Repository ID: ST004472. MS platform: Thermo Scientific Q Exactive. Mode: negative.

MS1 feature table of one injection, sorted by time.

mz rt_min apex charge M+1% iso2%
185.155 12.37 7.9e5 - - -
146.966 12.37 5.6e5 - - -
102.056 12.37 4.1e5 - - -
221.157 12.37 4.3e5 - - -
185.158 12.38 6.1e5 - - -
184.997 12.38 5.3e5 - - -
119.976 12.38 4.8e5 - - -
148.051 12.38 4.3e5 - - -
74.044 12.38 1.2e5 - - -
73.020 12.39 3.2e5 - - -
92.063 12.40 2.0e5 - - -
122.045 12.40 3.6e5 - - -
114.936 12.40 2.4e5 - - -
114.056 12.42 3.6e5 - - -
220.950 12.42 3.4e5 - - -
92.007 12.42 1.9e5 - - -
244.977 12.42 1.8e5 - - -
185.158 12.43 5.2e5 - - -
376.066 12.43 3.0e5 1 16 -
125.900 12.43 1.6e5 - - -
245.217 12.45 1.3e5 - - -
98.007 12.47 2.6e5 - - -
221.155 12.47 2.7e5 - - -
227.086 12.47 1.8e5 - - -
112.040 12.48 2.0e5 - - -
184.998 12.49 2.4e5 - - -
156.030 12.49 1.9e5 - - -
125.018 12.49 5.2e5 1 5 -
185.157 12.49 2.9e5 - - -
200.020 12.50 7.8e5 - - -
362.102 12.51 2.4e5 1 14 -
94.925 12.51 1.2e5 - - -
220.949 12.52 1.5e5 - - -
92.928 12.55 1.7e5 - - -
224.023 12.55 5.2e5 - - -
336.060 12.55 2.0e5 - - -
115.076 12.58 2.3e5 - - -
119.947 12.59 3.2e5 - - -
102.056 12.63 6.9e5 - - -
152.986 12.63 1.6e5 - - -
208.934 12.63 1.3e5 - - -
136.051 12.65 3.1e5 - - -
250.981 12.65 1.4e5 - - -
261.067 12.66 1.4e5 - - -
145.069 12.68 1.5e5 - - -
144.959 12.69 1.6e5 - - -
259.129 12.73 4.2e5 1 12 -
253.086 12.73 3.6e5 1 9 -
166.996 12.73 2.0e5 - - -
229.991 12.73 4.7e5 1 7 -
304.061 12.73 4.1e5 - - -
76.970 12.74 1.4e5 - - -
330.020 12.76 3.4e5 1 7 -
327.046 12.76 1.8e5 1 13 -
332.992 12.76 1.7e5 - - -
413.046 12.76 1.5e5 1 19 -
303.002 12.76 1.5e5 - - -
147.018 12.77 2.4e5 - - -
491.093 12.77 2.1e5 1 14 -
513.075 12.77 1.7e5 1 16 -
247.047 12.77 1.9e5 - - -
101.061 12.79 2.7e5 - - -
97.049 12.79 1.3e5 - - -
94.030 12.80 4.9e5 1 8 -
166.014 12.80 2.2e5 - - -
202.072 12.80 1.6e5 - - -
125.900 12.81 1.7e5 - - -
145.069 12.84 1.6e5 - - -
269.002 12.84 3.3e5 1 8 -
320.073 12.84 1.5e5 - - -
265.083 12.87 4.7e5 1 12 -
290.088 12.87 2.3e5 - - -
356.171 12.87 1.3e5 - - -
235.953 12.89 5.6e5 - - -
101.061 12.89 2.2e5 - - -
159.030 12.91 8.1e5 1 8 -
197.808 12.91 2.3e5 - - -
220.049 12.91 1.6e5 - - -
199.805 12.91 1.2e5 - - -
136.891 12.91 4.4e5 - - -
119.947 12.91 3.5e5 - - -
92.928 12.91 3.0e5 - - -
208.934 12.91 2.9e5 - - -
250.981 12.91 2.2e5 - - -
94.925 12.91 2.1e5 - - -
173.004 12.91 2.0e5 - - -
96.969 12.91 1.8e5 - - -
135.895 12.91 1.6e5 - - -
121.944 12.91 1.2e5 - - -
254.015 12.95 1.4e5 - - -
161.045 12.95 4.6e5 - - -
376.066 12.95 3.9e5 1 13 -
309.040 12.97 3.0e5 - - -
140.962 12.99 1.2e5 - - -
348.087 13.00 8.6e5 1 14 5
99.006 13.00 2.3e5 - - -
131.046 13.00 1.4e5 - - -
362.102 13.00 2.0e5 1 11 -
190.015 13.00 1.4e5 - - -
114.965 13.01 1.7e5 - - -
192.990 13.01 1.6e5 - - -
212.067 13.04 2.0e5 - - -
172.958 13.07 1.4e5 - - -
278.000 13.10 7.2e5 - - -
224.023 13.10 4.8e5 - - -
253.086 13.10 4.4e5 - - -
320.047 13.10 3.5e5 - - -
236.953 13.10 1.2e5 - - -
152.986 13.12 2.3e5 - - -
254.981 13.12 1.3e5 - - -
144.957 13.15 3.8e5 - - -
229.991 13.18 6.7e5 1 4 -
332.992 13.18 3.7e5 - - -
166.996 13.18 2.3e5 - - -
313.017 13.18 1.5e5 - - -
141.070 13.18 1.2e5 - - -
83.025 13.21 7.8e5 - - -
145.070 13.21 5.9e5 - - -
114.936 13.21 4.4e5 - - -
202.072 13.21 4.2e5 - - -
269.002 13.21 2.6e5 - - -
273.052 13.21 2.5e5 - - -
101.057 13.21 1.5e5 - - -
159.066 13.21 1.3e5 - - -
118.009 13.21 1.2e5 - - -
277.050 13.24 3.4e5 - - -
144.959 13.24 3.2e5 - - -
324.050 13.24 1.2e5 - - -
118.093 13.26 3.4e5 - - -
249.052 13.26 2.4e5 - - -
153.981 13.26 2.1e5 - - -
151.018 13.26 1.2e5 - - -
118.010 13.28 6.8e5 - - -
245.114 13.28 2.1e5 - - -
280.028 13.28 2.1e5 - - -
187.974 13.28 1.8e5 - - -
165.040 13.28 1.8e5 - - -
122.975 13.28 1.4e5 - - -
273.034 13.28 1.4e5 - - -
140.963 13.28 1.2e5 - - -
119.976 13.30 5.1e5 - - -
398.123 13.30 2.0e5 - - -
234.062 13.30 1.4e5 - - -
200.054 13.32 7.7e5 1 7 -
203.028 13.32 7.4e5 - - -
259.091 13.32 7.3e5 1 9 -
176.009 13.32 2.0e5 - - -
72.009 13.34 9.8e5 1 3 -
304.134 13.34 2.1e5 - - -
292.016 13.34 2.0e5 - - -
119.048 13.34 1.8e5 - - -
374.093 13.34 1.6e5 - - -
334.063 13.34 1.3e5 - - -
250.981 13.34 1.2e5 - - -
231.087 13.34 1.2e5 - - -
302.045 13.36 3.9e5 1 12 -
125.900 13.36 3.6e5 - - -
116.928 13.36 2.2e5 - - -
118.091 13.38 5.9e5 - - -
217.003 13.38 4.3e5 - - -
273.052 13.38 3.8e5 - - -
136.863 13.38 3.4e5 - - -
224.803 13.38 3.3e5 - - -
226.801 13.38 2.3e5 - - -
202.025 13.38 1.6e5 - - -
127.897 13.38 1.6e5 - - -
207.080 13.38 1.6e5 - - -
134.865 13.41 9.9e5 - - -
115.040 13.41 6.7e5 1 7 -
145.050 13.41 4.1e5 - - -
231.098 13.41 3.6e5 1 9 8
86.025 13.41 2.6e5 - - -
148.991 13.41 2.1e5 - - -
207.073 13.41 1.5e5 - - -
308.098 13.41 1.4e5 1 30 -
202.072 13.43 3.6e5 - - -
203.023 13.43 2.0e5 - - -
135.030 13.43 1.7e5 - - -
171.066 13.43 1.5e5 - - -
195.077 13.43 1.3e5 - - -
118.010 13.45 5.6e5 - - -
225.017 13.45 2.9e5 - - -
331.071 13.45 1.8e5 - - -
136.991 13.45 1.3e5 - - -
285.038 13.45 1.2e5 - - -
230.039 13.47 1.8e5 - - -
286.102 13.47 1.8e5 - - -
170.046 13.49 5.7e5 - - -
74.004 13.49 2.7e5 - - -
208.057 13.49 1.8e5 - - -
189.088 13.49 1.6e5 - - -
100.077 13.49 1.4e5 - - -
316.140 13.49 1.3e5 - - -
191.056 13.49 1.2e5 - - -
256.082 13.51 7.8e5 1 13 -
92.975 13.51 4.0e5 - - -
313.113 13.51 3.3e5 - - -
410.563 13.51 2.1e5 2 28 -
259.057 13.51 1.9e5 - - -
290.124 13.51 1.7e5 - - -
